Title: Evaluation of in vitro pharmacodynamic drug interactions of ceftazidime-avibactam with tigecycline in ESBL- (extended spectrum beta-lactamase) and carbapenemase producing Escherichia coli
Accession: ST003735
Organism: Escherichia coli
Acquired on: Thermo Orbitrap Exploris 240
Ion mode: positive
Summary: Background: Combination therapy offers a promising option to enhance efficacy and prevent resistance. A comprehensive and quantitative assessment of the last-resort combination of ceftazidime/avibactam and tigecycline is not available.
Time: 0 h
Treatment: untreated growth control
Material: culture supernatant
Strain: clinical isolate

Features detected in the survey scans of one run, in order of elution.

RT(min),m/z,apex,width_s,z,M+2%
9.04,443.224,1.6e6,11,-,-
9.04,373.281,1.5e6,33,-,-
9.04,543.263,1.3e6,5,-,-
9.04,393.249,1.3e6,11,-,-
9.04,87.044,1.1e6,12,-,-
9.04,262.141,1.1e6,5,-,-
9.04,250.144,1.0e6,13,-,-
9.04,148.060,9.7e5,12,-,-
9.04,622.328,9.0e5,6,-,-
9.04,299.100,8.3e5,10,-,-
9.04,148.077,8.1e5,20,-,-
9.04,305.108,7.7e5,10,-,-
9.04,86.095,7.7e5,8,-,-
9.04,302.182,6.8e5,14,-,-
9.04,539.282,6.5e5,13,-,-
9.05,122.100,5.4e6,6,-,-
9.05,489.255,3.7e6,6,1,-
9.05,122.086,3.0e6,9,-,-
9.05,122.061,2.9e6,6,-,-
9.05,386.192,1.9e6,7,-,-
9.05,575.303,1.8e6,6,-,-
9.05,334.139,1.6e6,10,1,-
9.05,122.089,1.3e6,14,-,-
9.05,339.166,1.2e6,5,-,-
9.05,442.229,9.5e5,10,-,-
9.07,123.078,6.1e6,12,-,-
9.07,122.085,4.7e6,11,-,-
9.07,122.045,1.5e6,5,-,-
9.07,122.088,1.3e6,12,-,-
9.07,336.191,1.2e6,7,1,-
9.07,228.419,1.2e6,11,-,-
9.08,362.192,6.9e6,19,1,-
9.08,70.065,5.0e6,9,-,-
9.08,308.124,2.3e6,9,-,-
9.08,244.129,2.2e6,6,-,-
9.08,193.131,8.9e5,11,-,-
9.08,164.029,8.5e5,8,-,-
9.08,342.202,6.6e5,11,-,-
9.10,332.331,1.5e6,85,1,-
9.10,421.255,1.3e6,11,-,-
9.10,249.125,6.6e5,10,-,-
9.11,132.065,3.3e6,5,-,-
9.11,473.235,1.6e6,7,-,-
9.11,505.232,1.3e6,10,-,-
9.11,531.276,1.1e6,6,-,-
9.11,218.115,1.1e6,6,-,-
9.11,460.312,1.1e6,12,-,-
9.11,596.303,1.0e6,11,-,-
9.11,712.361,1.0e6,6,-,-
9.11,556.272,8.8e5,7,-,-
9.13,287.103,1.6e6,12,-,-
9.13,267.117,1.3e6,13,-,-
9.13,86.060,1.2e6,20,-,-
9.13,476.243,8.7e5,6,-,-
9.13,409.171,7.3e5,5,-,-
9.13,184.072,7.0e5,7,-,-
9.13,358.180,6.7e5,13,-,-
9.13,189.087,6.1e5,11,-,-
9.13,367.159,5.8e5,15,-,-
9.15,301.150,2.7e6,8,-,-
9.15,414.198,2.0e6,8,1,-
9.15,368.229,1.8e6,15,-,-
9.15,283.140,1.6e6,10,-,-
9.15,84.044,9.9e5,13,-,-
9.15,304.300,9.6e5,117,-,-
9.16,217.129,1.8e6,11,-,-
9.16,359.192,1.3e6,15,-,-
9.16,176.103,8.9e5,12,-,-
9.18,424.208,1.8e6,5,1,-
9.18,306.166,1.1e6,7,-,-
9.18,98.060,7.3e5,6,-,-
9.19,283.128,3.2e6,8,-,-
9.19,134.081,2.0e6,7,-,-
9.19,332.181,2.0e6,6,1,-
9.21,521.281,3.0e6,5,1,-
9.21,148.060,8.4e5,6,-,-
9.21,262.141,7.4e5,5,-,-
9.21,543.264,6.1e5,5,-,-
9.22,86.096,7.1e6,16,-,-
9.22,237.090,1.7e6,10,1,-
9.22,626.306,6.4e5,5,-,-
9.24,475.239,2.6e6,13,-,-
9.25,283.129,4.3e6,5,1,-
9.25,357.177,3.0e6,14,-,-
9.25,589.366,2.7e6,9,1,-
9.25,322.143,2.7e6,16,1,5
9.25,318.166,1.9e6,7,1,-
9.25,474.255,6.2e5,10,-,-
9.27,334.139,1.8e6,6,1,-
9.27,349.150,1.2e6,8,1,-
9.27,345.188,1.1e6,7,1,23
9.27,271.151,8.4e5,6,-,-
9.28,72.081,4.5e6,24,-,-
9.28,502.334,4.4e6,9,1,-
9.28,239.102,2.6e6,6,1,-
9.28,403.176,2.3e6,8,1,6
9.28,487.251,1.2e6,10,1,-
9.30,166.086,7.5e6,26,-,-
9.30,455.224,7.5e5,11,1,-
9.30,398.240,7.1e5,17,1,-
9.31,146.081,9.5e5,24,-,-
9.33,386.192,2.0e6,10,-,-
9.33,222.076,5.9e5,6,-,-
9.34,383.203,9.8e5,12,1,-
9.36,150.058,4.4e6,6,-,-
9.36,388.151,2.4e6,13,1,-
9.36,269.110,6.6e5,6,-,-
9.38,182.092,4.8e6,14,1,-
9.38,199.108,1.6e6,10,1,-
9.38,444.318,1.6e6,12,1,-
9.38,183.113,1.1e6,6,1,-
9.38,724.373,8.6e5,9,1,-
9.41,289.090,8.0e5,9,-,-
9.41,581.295,7.2e5,8,1,-
9.41,685.350,6.1e5,9,1,-
9.42,249.098,1.5e6,9,-,-
9.42,386.203,1.4e6,10,1,-
9.42,456.318,8.5e5,12,1,-
9.44,86.096,6.4e6,4,-,-
9.44,74.060,4.3e6,9,-,-
9.44,265.129,2.5e6,9,1,-
9.44,303.145,1.0e6,9,-,-
9.44,188.035,9.3e5,14,-,-
9.44,287.148,8.4e5,7,-,-
9.44,74.024,7.7e5,7,-,-
9.44,465.147,6.2e5,7,-,-
9.45,487.203,1.1e6,6,1,-
9.45,198.124,7.0e5,13,-,-
9.47,393.249,2.9e6,9,1,-
9.47,467.261,1.4e6,8,1,-
9.47,487.239,8.8e5,12,-,-
9.47,811.393,7.0e5,7,1,-
9.48,70.065,7.6e6,38,-,-
9.48,279.145,4.5e6,10,1,-
9.48,475.239,1.9e6,13,1,-
9.48,75.026,9.9e5,11,-,-
9.48,325.150,7.1e5,16,-,-
9.50,345.177,2.6e6,9,1,-
9.50,304.150,1.7e6,7,1,-
9.50,431.213,1.5e6,18,1,-
9.50,476.282,6.6e5,8,-,-
9.52,357.249,7.4e6,11,1,2
9.52,72.081,4.5e6,6,-,-
9.52,440.225,1.7e6,7,1,-
9.53,368.193,1.2e6,8,1,-
9.53,183.113,1.0e6,6,-,-
9.53,133.105,1.0e6,250,-,-
9.53,222.076,6.7e5,6,-,-
9.55,261.090,5.0e6,6,1,5
9.55,149.027,1.5e6,13,-,-
9.56,261.144,3.4e6,4,1,-
9.56,217.118,1.2e6,4,-,-
9.56,301.083,1.2e6,12,-,-
9.56,74.024,9.5e5,8,-,-
9.56,642.308,9.0e5,11,1,-
9.56,315.177,5.9e5,10,-,-
9.58,86.096,6.3e6,7,-,-
9.58,449.214,2.5e6,7,1,-
9.58,189.123,2.2e6,67,1,-
9.58,373.255,2.1e6,11,1,-
9.59,244.129,4.0e6,12,1,-
9.59,465.201,3.2e6,12,1,5
9.59,558.287,2.5e6,10,1,6
9.59,302.182,1.3e6,10,1,-
9.59,506.297,1.0e6,21,1,-
9.59,487.203,6.6e5,10,-,-
9.59,459.244,6.4e5,12,1,-
9.59,652.293,6.4e5,8,1,-
9.59,315.068,6.1e5,7,-,-
9.61,180.087,2.0e6,6,1,-
9.61,362.192,1.1e6,12,1,-
9.62,118.086,7.0e6,29,-,-
9.62,495.256,7.7e5,18,1,-
9.64,303.130,6.7e5,9,-,-
9.64,721.314,6.5e5,7,1,-
9.65,736.361,2.7e6,15,1,9
9.65,355.197,2.2e6,12,1,-
9.65,265.085,1.4e6,7,-,-
9.65,543.277,9.0e5,10,1,-
9.67,239.102,2.4e6,7,1,-
9.67,416.214,1.1e6,9,1,-
9.67,656.324,9.3e5,9,1,-
9.67,488.235,9.3e5,7,1,-
9.67,403.218,6.1e5,9,-,-
9.68,536.237,6.5e5,5,-,-
9.72,76.039,2.8e6,3,-,-
9.72,501.314,7.9e5,9,1,-
9.72,289.150,6.1e5,13,-,-
9.73,72.081,6.7e6,41,1,-
9.73,86.096,6.4e6,7,-,-
9.73,575.303,6.7e5,6,-,-
9.75,150.058,4.8e6,28,-,-
9.75,318.166,3.0e6,17,1,-
9.75,340.187,2.7e6,9,1,-
9.75,244.165,1.8e6,13,-,-
9.75,241.118,1.1e6,6,-,-
9.75,259.142,8.8e5,6,-,-
9.76,287.171,3.9e6,10,1,-
9.76,328.198,1.8e6,6,1,-
9.76,203.114,1.7e6,6,-,-
